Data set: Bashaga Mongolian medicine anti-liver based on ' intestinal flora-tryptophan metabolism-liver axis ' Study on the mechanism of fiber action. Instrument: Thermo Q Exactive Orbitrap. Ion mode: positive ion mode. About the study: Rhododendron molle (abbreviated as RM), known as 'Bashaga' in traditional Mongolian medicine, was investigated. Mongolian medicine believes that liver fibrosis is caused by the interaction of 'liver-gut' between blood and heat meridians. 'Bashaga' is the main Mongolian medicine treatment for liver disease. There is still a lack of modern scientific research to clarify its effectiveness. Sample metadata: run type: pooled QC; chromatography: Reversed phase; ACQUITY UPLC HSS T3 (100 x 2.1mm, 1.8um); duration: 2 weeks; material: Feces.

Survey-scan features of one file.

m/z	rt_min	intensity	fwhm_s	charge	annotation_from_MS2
394.2779	7.06	2.6e6	9	1
457.3317	7.10	1.4e7	9	1
369.2428	7.10	2.4e6	9	1
112.0184	7.13	5.1e6	35	-
462.2982	7.17	3.4e6	7	1
644.4219	7.24	2.5e6	15	1
454.2933	7.28	2.0e8	11	1	LPE 16:0, C21H44NO7P [M+H]+
457.3678	7.28	3.8e7	9	1	C30H49O3+
439.3575	7.28	2.8e7	9	1
421.3467	7.28	8.3e6	9	1
436.2826	7.28	5.6e6	11	1
313.2738	7.28	3.9e6	11	1
476.2751	7.35	5.4e6	13	-	LPE 16:0, C21H44NO7P [M+Na]+
371.2949	7.39	3.4e6	9	1	C25H39O2+
257.2114	7.39	2.8e6	9	-
658.4009	7.39	2.6e6	13	1
496.3404	7.46	6.0e7	9	1	LPC 16:0, C24H50NO7P [M+H]+
518.3224	7.46	3.8e6	9	1	LPC 16:0, C24H50NO7P [M+Na]+
469.2931	7.50	1.1e7	15	1	C22H46O8P+
443.1834	7.53	3.3e6	9	1
279.2321	7.61	9.3e6	9	1	C18H31O2+
522.3560	7.61	3.2e6	11	1	LPC 18:1, C26H52NO7P [M+H]+
353.2687	7.64	1.0e7	9	1
393.2614	7.64	5.1e6	11	1
480.3090	7.68	9.9e6	9	1	LPE 18:1, C23H46NO7P [M+H]+
110.0206	7.72	3.2e7	9	-
438.2982	7.72	1.3e7	11	1
182.9855	7.72	5.6e6	9	-
110.5223	7.72	2.7e6	9	-
409.3468	7.82	1.6e7	9	1	C29H45O+
427.3576	7.82	1.5e7	9	1
205.1590	7.82	2.4e6	9	-	C14H21O+
522.3561	7.86	2.5e7	9	1	LPC 18:1, C26H52NO7P [M+H]+
425.3417	7.86	6.9e6	11	1	C29H45O2+
457.3317	7.86	3.2e6	9	1
443.3524	7.90	2.2e7	9	1	C29H47O3+
281.2478	7.90	1.6e7	20	1
235.1695	7.90	5.3e6	9	1
468.3091	8.04	1.1e7	9	1	LPE 17:0, C22H46NO7P [M+H]+
263.2372	8.08	1.6e7	11	1
299.2584	8.08	6.5e6	11	1	C18H35O3+
245.2267	8.08	4.2e6	11	1	C18H29+
277.2165	8.11	9.3e6	19	1	C18H29O2+
295.2271	8.11	6.6e6	9	1	C18H31O3+
464.3142	8.11	5.2e6	9	1
317.2090	8.11	3.3e6	9	1
355.1780	8.11	2.8e6	11	-
124.0873	8.15	3.4e6	13	-
154.9905	8.19	3.4e7	9	1
113.9642	8.19	7.9e6	9	-
169.9776	8.19	6.7e6	9	-
498.2833	8.19	3.2e6	9	1
196.0172	8.19	2.4e6	9	-
277.1801	8.22	6.7e6	9	-	C17H25O3+
131.5338	8.22	3.2e6	93	-
262.1441	8.22	3.1e6	9	1
311.2583	8.22	2.9e6	11	1
409.3467	8.26	4.2e6	11	1	C29H45O+
425.3417	8.29	2.8e6	11	1	C29H45O2+
397.3833	8.37	4.0e6	20	1	C29H49+
439.3574	8.37	3.5e6	9	1
459.3473	8.40	3.8e6	11	1	C29H47O4+
441.3369	8.40	3.4e6	11	1	C29H45O3+
279.2321	8.44	9.7e6	9	1	C18H31O2+
297.2427	8.44	6.8e6	9	1
379.2846	8.48	8.6e6	7	1	C23H39O4+
409.3316	8.48	2.4e6	9	1	C25H45O4+
281.2478	8.51	3.7e6	13	1	C18H33O2+
149.0236	8.62	3.0e7	11	1
279.1594	8.62	5.8e6	9	1
205.0863	8.62	4.3e6	9	1	C12H13O3+
190.0502	8.62	2.4e6	11	-	C10H8NO3+
279.2322	8.66	1.7e7	9	1
297.2427	8.66	1.1e7	9	1
283.2635	8.69	2.0e7	9	1
359.2947	8.69	1.9e7	11	1	C24H39O2+
441.3732	8.69	4.8e6	9	1
247.2423	8.69	3.7e6	9	-	C18H31+
341.2843	8.69	3.3e6	9	1
455.3524	8.73	1.3e7	9	1
437.3418	8.73	3.4e6	9	1	C30H45O2+
482.3247	8.84	1.1e7	9	1
353.2689	8.84	1.1e7	6	1
283.2635	8.91	6.2e7	9	1
265.2529	8.91	5.8e7	9	1	C18H34O2 [M+H-H2O]+
247.2423	8.91	1.3e7	9	1	C18H31+
398.2204	8.91	8.4e6	9	1
429.3192	8.91	4.8e6	9	1
495.3087	8.91	4.4e6	30	1
396.2200	8.91	4.1e6	9	1
439.2469	8.91	4.0e6	9	1
466.3060	8.91	2.6e6	9	-
467.3132	8.91	2.6e6	11	-
427.3576	8.94	4.4e7	9	1	C29H47O2+
409.3469	8.94	3.8e7	6	1	C29H45O+
425.3418	8.94	1.8e7	8	1
177.1641	8.94	7.1e6	8	1
407.3314	8.94	6.2e6	11	1
391.3363	8.94	6.0e6	6	1
441.3732	8.98	1.1e7	13	1	C30H49O2+
423.3626	8.98	8.6e6	13	1
324.2900	9.01	2.8e7	9	1
365.3055	9.09	5.1e6	9	1	C23H41O3+
393.3001	9.09	3.4e6	9	-	C24H41O4+
468.3537	9.09	2.7e6	11	1
111.0207	9.12	2.2e7	121	-
524.3718	9.12	1.4e7	11	1	LPC 18:0, C26H54NO7P [M+H]+
112.0184	9.12	8.5e6	121	-
485.3566	9.12	3.0e6	9	2
124.0873	9.16	7.1e6	11	1	C6H10N3+
457.3680	9.16	5.8e6	6	1	C30H49O3+
463.3432	9.16	3.2e6	9	2
441.3299	9.20	3.2e6	7	2
299.2583	9.23	4.4e7	9	1
281.2477	9.23	1.0e7	9	1	C18H33O2+
253.2528	9.23	9.6e6	9	-	C17H33O+
263.2371	9.23	7.1e6	9	-
396.2046	9.23	3.1e6	9	-
245.2266	9.23	2.8e6	13	-	C18H29+
820.5990	9.23	2.5e6	13	1
455.3345	9.30	3.8e7	9	1	C24H48NaO6+
466.3296	9.30	1.1e7	9	1
776.5728	9.30	4.0e6	11	1
441.3730	9.34	2.6e8	9	1
423.3623	9.34	1.6e8	9	1
405.3518	9.34	9.4e6	9	1
217.1953	9.34	6.5e6	9	1	C16H25+
203.1797	9.34	6.4e6	9	1	C15H23+
732.5467	9.34	6.3e6	9	1
219.1746	9.34	4.8e6	9	1
221.1902	9.34	4.7e6	9	-
207.1746	9.34	4.6e6	9	-
383.3311	9.34	4.5e6	9	1	C27H43O+
189.1640	9.34	4.2e6	9	-	C14H21+
233.1902	9.34	3.9e6	9	-	C16H25O+
247.2059	9.34	3.7e6	9	-	C17H27O+
177.1640	9.34	3.2e6	9	-
215.1796	9.34	2.9e6	9	-
365.3206	9.34	2.7e6	9	1
201.1640	9.34	2.7e6	9	1
482.3996	9.34	2.6e6	9	1
229.1953	9.34	2.5e6	9	1
411.3625	9.34	2.4e6	9	-
195.1746	9.34	2.4e6	9	-
688.5205	9.37	6.6e6	11	1
499.3245	9.37	2.5e6	9	1
340.2849	9.41	3.3e6	9	1	C20H38NO3+
317.2690	9.41	2.9e6	9	-
644.4946	9.45	5.2e6	11	1
600.4685	9.48	6.7e6	11	1	C30H62O10 [M+NH4]+
556.4425	9.52	5.9e6	11	1
293.2478	9.52	5.2e6	9	-
512.4163	9.55	5.9e6	9	1
300.2900	9.63	2.6e7	6	1
468.3903	9.63	3.0e6	13	1
591.3661	9.63	2.9e6	9	-
337.2740	9.66	9.7e7	6	1
355.2846	9.66	8.7e7	9	1
263.2373	9.66	8.3e7	9	1	C18H31O+
245.2267	9.66	3.0e7	9	1	C18H29+
226.6192	9.66	8.3e6	6	2
407.3161	9.66	7.8e6	9	1	C25H43O4+
247.1325	9.66	6.0e6	8	2
227.6169	9.66	4.0e6	6	-
382.2444	9.66	3.1e6	6	-
248.1302	9.66	2.5e6	6	-
379.3212	9.70	3.6e6	6	-	C24H43O3+
225.6190	9.70	3.0e6	8	2
525.3404	9.70	2.4e6	11	1
526.3958	9.73	3.4e6	9	1	C26H56NO9+
479.3138	9.77	3.7e6	11	1
439.3575	9.80	1.2e8	9	1
421.3467	9.80	3.5e7	9	1
506.3934	9.80	5.7e6	9	1
484.4115	9.80	3.6e6	9	-
245.1903	9.80	3.6e6	9	-	C17H25O+
482.3692	9.80	3.5e6	11	1
381.3156	9.80	3.4e6	9	1	C27H41O+
219.1746	9.80	3.2e6	9	-
335.1517	9.80	2.7e6	7	-
409.3469	9.80	2.5e6	11	1	C29H45O+
279.2321	9.84	6.2e6	9	1	C18H31O2+
462.2744	9.84	5.0e6	6	1
313.2739	9.87	1.1e7	15	1
281.2478	9.87	7.0e6	6	1
438.3431	9.87	4.5e6	11	-
467.3276	9.87	2.8e6	9	-
309.2427	9.95	1.2e7	13	1
331.2246	9.95	7.1e6	13	1
277.2166	9.95	4.4e6	13	1	C18H29O2+
394.3167	9.95	3.7e6	13	1	C20H44NO6+
326.3057	10.02	2.6e7	9	1
295.2635	10.02	2.1e7	9	1
314.3056	10.05	2.8e6	9	-
329.2478	10.16	4.3e6	6	1
417.3003	10.20	7.0e6	9	-	C26H41O4+
375.3261	10.23	1.0e7	11	1
256.2637	10.23	6.1e6	9	-
393.3001	10.23	4.1e6	9	-
429.3732	10.23	3.5e6	15	1
